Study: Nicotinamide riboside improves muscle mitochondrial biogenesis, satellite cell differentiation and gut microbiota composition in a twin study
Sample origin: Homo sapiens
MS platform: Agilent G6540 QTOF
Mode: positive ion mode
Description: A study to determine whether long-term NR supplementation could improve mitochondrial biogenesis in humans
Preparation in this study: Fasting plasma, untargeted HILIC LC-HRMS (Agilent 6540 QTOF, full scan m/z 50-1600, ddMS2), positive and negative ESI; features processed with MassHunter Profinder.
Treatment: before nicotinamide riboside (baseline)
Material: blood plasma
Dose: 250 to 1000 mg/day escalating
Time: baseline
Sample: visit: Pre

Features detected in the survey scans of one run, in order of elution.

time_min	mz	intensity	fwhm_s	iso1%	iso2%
10.07	179.126	4.4e2	12	-	-
10.07	234.955	4.1e2	6	-	-
10.08	435.322	1.2e3	45	-	-
10.08	316.324	4.8e2	8	-	-
10.09	146.080	5.2e2	6	-	-
10.09	322.286	4.7e2	11	-	-
10.10	279.160	7.8e2	12	-	-
10.10	273.256	5.1e2	8	-	-
10.10	147.055	4.6e2	7	-	-
10.10	284.296	3.9e2	6	-	-
10.11	336.322	6.5e2	9	-	-
10.11	225.128	6.2e2	6	-	-
10.12	526.426	5.1e2	5	-	-
10.12	540.447	4.0e2	14	-	-
10.13	214.254	6.6e2	4	-	-
10.13	272.231	3.9e2	15	-	-
10.14	251.185	8.2e2	10	-	-
10.14	124.039	3.9e2	12	-	-
10.14	413.268	3.9e2	11	-	-
10.15	227.170	5.5e2	11	-	-
10.15	325.202	4.7e2	11	-	-
10.16	149.023	1.1e3	29	-	-
10.16	137.071	5.0e2	38	-	-
10.17	212.147	8.7e2	4	-	-
10.18	196.127	5.5e2	16	-	-
10.18	340.350	4.3e2	5	-	-
10.18	538.539	3.9e2	6	-	-
10.19	225.131	6.2e2	12	-	-
10.19	226.181	5.9e2	7	-	-
10.19	150.112	5.8e2	18	-	-
10.19	296.211	4.3e2	3	-	-
10.20	239.151	7.0e2	6	-	-
10.20	123.085	6.6e2	9	-	-
10.20	281.195	5.5e2	12	-	-
10.22	64.015	8.9e2	3	-	-
10.22	199.132	6.9e2	4	-	-
10.22	71.085	5.7e2	6	-	-
10.22	227.176	5.1e2	6	-	-
10.23	143.118	5.6e2	11	-	-
10.23	226.178	4.7e2	10	-	-
10.23	322.286	4.4e2	6	-	-
10.24	132.075	4.1e2	5	-	-
10.25	358.367	5.4e2	40	-	-
10.25	350.330	4.0e2	7	-	-
10.25	512.414	3.9e2	3	-	-
10.27	218.983	4.4e2	31	-	-
10.29	281.196	8.0e2	35	-	-
10.29	239.149	7.9e2	4	-	-
10.29	111.056	5.0e2	24	-	-
10.29	419.315	4.9e2	34	-	-
10.29	196.154	4.8e2	11	-	-
10.30	114.066	5.5e2	2	-	-
10.31	109.076	1.2e3	14	-	-
10.31	273.252	4.1e2	10	-	-
10.32	340.351	5.6e2	4	-	-
10.33	369.383	4.9e2	38	-	-
10.34	296.212	4.0e2	7	-	-
10.35	183.113	5.7e2	6	-	-
10.36	152.118	1.3e3	9	-	-
10.37	165.112	7.9e2	34	-	-
10.37	229.199	6.9e2	13	-	-
10.37	227.174	5.9e2	8	-	-
10.37	350.325	5.6e2	17	-	-
10.37	340.353	5.0e2	4	-	-
10.37	322.285	4.3e2	20	-	-
10.38	222.113	1.0e3	29	-	-
10.38	197.129	4.9e2	10	-	-
10.39	395.168	4.3e2	12	-	-
10.40	145.985	5.7e2	6	-	-
10.40	123.054	4.0e2	18	-	-
10.41	237.233	5.9e2	9	-	-
10.41	393.293	5.2e2	4	-	-
10.41	273.255	4.7e2	12	-	-
10.42	195.185	4.9e2	12	-	-
10.43	112.039	6.4e2	44	-	-
10.44	310.230	4.8e2	6	-	-
10.45	437.345	1.1e3	41	-	-
10.45	179.128	6.0e2	9	-	-
10.45	103.050	4.5e2	3	-	-
10.45	84.959	4.0e2	20	-	-
10.46	168.123	1.7e3	27	-	-
10.46	675.676	4.9e2	29	-	-
10.47	182.138	5.7e2	9	-	-
10.48	237.170	1.8e3	33	-	-
10.48	234.999	5.6e2	31	-	-
10.48	115.087	4.8e2	11	-	-
10.48	196.150	4.7e2	9	-	-
10.48	124.039	4.6e2	5	-	-
10.49	288.290	9.5e2	15	-	-
10.49	225.131	5.6e2	12	-	-
10.50	240.179	5.5e2	6	-	-
10.50	429.406	4.3e2	9	-	-
10.51	496.422	5.3e2	7	-	-
10.51	114.091	4.3e2	18	-	-
10.52	237.232	5.5e2	15	-	-
10.52	139.048	4.7e2	20	-	-
10.52	197.128	4.1e2	18	-	-
10.53	392.288	2.2e3	106	-	-
10.53	279.161	8.6e2	4	-	-
10.53	237.134	4.1e2	5	-	-
